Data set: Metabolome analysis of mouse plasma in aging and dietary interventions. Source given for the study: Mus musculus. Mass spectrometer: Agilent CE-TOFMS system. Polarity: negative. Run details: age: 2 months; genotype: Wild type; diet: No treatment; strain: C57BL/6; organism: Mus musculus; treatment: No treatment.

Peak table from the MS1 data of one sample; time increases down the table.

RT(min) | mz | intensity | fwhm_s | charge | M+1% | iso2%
0.09 | 62.103 | 1.4e3 | 5 | - | - | -
0.11 | 120.172 | 7.2e3 | 7 | - | - | -
0.11 | 666.025 | 2.0e3 | 438 | - | - | -
0.14 | 121.175 | 2.3e3 | 7 | - | - | -
0.15 | 60.202 | 6.6e3 | 5 | - | - | -
0.15 | 120.638 | 3.2e3 | 5 | - | - | -
0.16 | 58.909 | 4.1e3 | 4 | - | - | -
0.16 | 120.990 | 2.3e3 | 4 | - | - | -
0.16 | 62.130 | 1.3e3 | 11 | - | - | -
0.17 | 91.004 | 7.7e3 | 438 | - | - | -
0.17 | 61.901 | 1.3e3 | 5 | - | - | -
0.18 | 60.935 | 2.5e3 | 4 | - | - | -
0.18 | 121.791 | 1.4e3 | 7 | - | - | -
0.19 | 60.572 | 3.7e3 | 8 | - | - | -
0.20 | 92.313 | 3.1e3 | 4 | - | - | -
0.23 | 58.865 | 4.0e3 | 4 | - | - | -
0.23 | 89.027 | 1.3e3 | 10 | - | - | -
0.24 | 61.636 | 1.6e3 | 7 | - | - | -
0.25 | 121.316 | 2.1e3 | 5 | - | - | -
0.25 | 682.030 | 1.4e3 | 8 | - | - | -
0.26 | 120.370 | 4.8e3 | 5 | - | - | -
0.26 | 60.409 | 4.6e3 | 6 | - | - | -
0.26 | 121.444 | 1.9e3 | 5 | - | - | -
0.27 | 121.483 | 1.8e3 | 6 | - | - | -
0.28 | 94.014 | 4.4e3 | 13 | - | - | -
0.28 | 60.953 | 2.4e3 | 16 | - | - | -
0.28 | 118.235 | 1.9e3 | 5 | - | - | -
0.28 | 683.010 | 1.8e3 | 184 | - | - | -
0.28 | 94.992 | 1.4e3 | 9 | - | - | -
0.29 | 120.625 | 3.3e3 | 9 | - | - | -
0.30 | 60.609 | 3.3e3 | 4 | - | - | -
0.30 | 60.799 | 2.9e3 | 7 | - | - | -
0.30 | 121.188 | 2.5e3 | 9 | - | - | -
0.31 | 61.185 | 2.6e3 | 6 | - | - | -
0.31 | 120.983 | 2.4e3 | 7 | - | - | -
0.31 | 121.598 | 1.6e3 | 5 | - | - | -
0.33 | 92.491 | 2.1e3 | 9 | - | - | -
0.35 | 58.553 | 3.0e3 | 5 | - | - | -
0.35 | 123.993 | 2.7e3 | 17 | - | - | -
0.35 | 121.348 | 1.9e3 | 7 | - | - | -
0.35 | 121.803 | 1.4e3 | 5 | - | - | -
0.37 | 60.202 | 6.2e3 | 7 | - | - | -
0.37 | 118.009 | 1.8e3 | 7 | - | - | -
0.37 | 61.609 | 1.7e3 | 9 | - | - | -
0.39 | 120.383 | 4.6e3 | 5 | - | - | -
0.39 | 118.185 | 2.0e3 | 7 | - | - | -
0.39 | 72.997 | 1.5e3 | 15 | - | - | -
0.40 | 66.001 | 1.3e3 | 27 | - | - | -
0.41 | 58.900 | 4.1e3 | 12 | - | - | -
0.41 | 94.015 | 4.0e3 | 5 | - | - | -
0.41 | 118.939 | 1.8e3 | 8 | - | - | -
0.41 | 61.641 | 1.6e3 | 7 | - | - | -
0.43 | 92.196 | 4.7e3 | 5 | - | - | -
0.43 | 120.574 | 3.4e3 | 7 | - | - | -
0.44 | 58.967 | 4.3e3 | 6 | - | - | -
0.45 | 118.564 | 1.8e3 | 7 | - | - | -
0.46 | 60.586 | 3.6e3 | 6 | - | - | -
0.47 | 92.503 | 2.1e3 | 5 | - | - | -
0.47 | 106.021 | 2.1e3 | 4 | - | - | -
0.48 | 58.851 | 4.1e3 | 3 | - | - | -
0.48 | 118.235 | 2.1e3 | 5 | - | - | -
0.48 | 61.847 | 1.5e3 | 5 | - | - | -
0.49 | 123.988 | 2.6e3 | 7 | - | - | -
0.50 | 59.922 | 7.8e3 | 6 | - | - | -
0.50 | 120.306 | 5.0e3 | 7 | - | - | -
0.50 | 58.820 | 4.3e3 | 7 | - | - | -
0.50 | 58.882 | 4.1e3 | 5 | - | - | -
0.50 | 60.763 | 3.1e3 | 7 | - | - | -
0.50 | 117.956 | 1.6e3 | 5 | - | - | -
0.51 | 120.804 | 2.8e3 | 7 | - | - | -
0.51 | 120.958 | 2.4e3 | 4 | - | - | -
0.51 | 61.290 | 2.1e3 | 5 | - | - | -
0.51 | 118.767 | 1.6e3 | 7 | - | - | -
0.53 | 120.172 | 7.4e3 | 7 | - | - | -
0.53 | 60.826 | 2.7e3 | 6 | - | - | -
0.53 | 61.322 | 2.0e3 | 9 | - | - | -
0.53 | 118.907 | 1.6e3 | 8 | - | - | -
0.53 | 62.062 | 1.5e3 | 7 | - | - | -
0.54 | 94.018 | 4.0e3 | 7 | - | - | -
0.54 | 121.752 | 1.6e3 | 5 | - | - | -
0.55 | 121.585 | 1.8e3 | 6 | - | - | -
0.56 | 60.166 | 6.7e3 | 7 | - | - | -
0.57 | 118.349 | 2.0e3 | 9 | - | - | -
0.59 | 123.988 | 2.8e3 | 7 | - | - | -
0.60 | 118.412 | 2.1e3 | 8 | - | - | -
0.60 | 61.755 | 1.6e3 | 5 | - | - | -
0.61 | 60.184 | 6.6e3 | 5 | - | - | -
0.61 | 58.909 | 3.9e3 | 6 | - | - | -
0.63 | 61.217 | 2.2e3 | 8 | - | - | -
0.63 | 118.501 | 1.8e3 | 4 | - | - | -
0.64 | 94.015 | 4.1e3 | 3 | - | - | -
0.64 | 121.964 | 1.4e3 | 3 | - | - | -
0.64 | 122.118 | 1.3e3 | 11 | - | - | -
0.65 | 60.917 | 2.6e3 | 5 | - | - | -
0.66 | 92.195 | 4.9e3 | 10 | - | - | -
0.66 | 61.125 | 2.8e3 | 5 | - | - | -
0.67 | 92.291 | 3.4e3 | 5 | - | - | -
0.68 | 60.265 | 5.6e3 | 9 | - | - | -
0.68 | 60.681 | 3.3e3 | 5 | - | - | -
0.69 | 92.224 | 4.4e3 | 6 | - | - | -
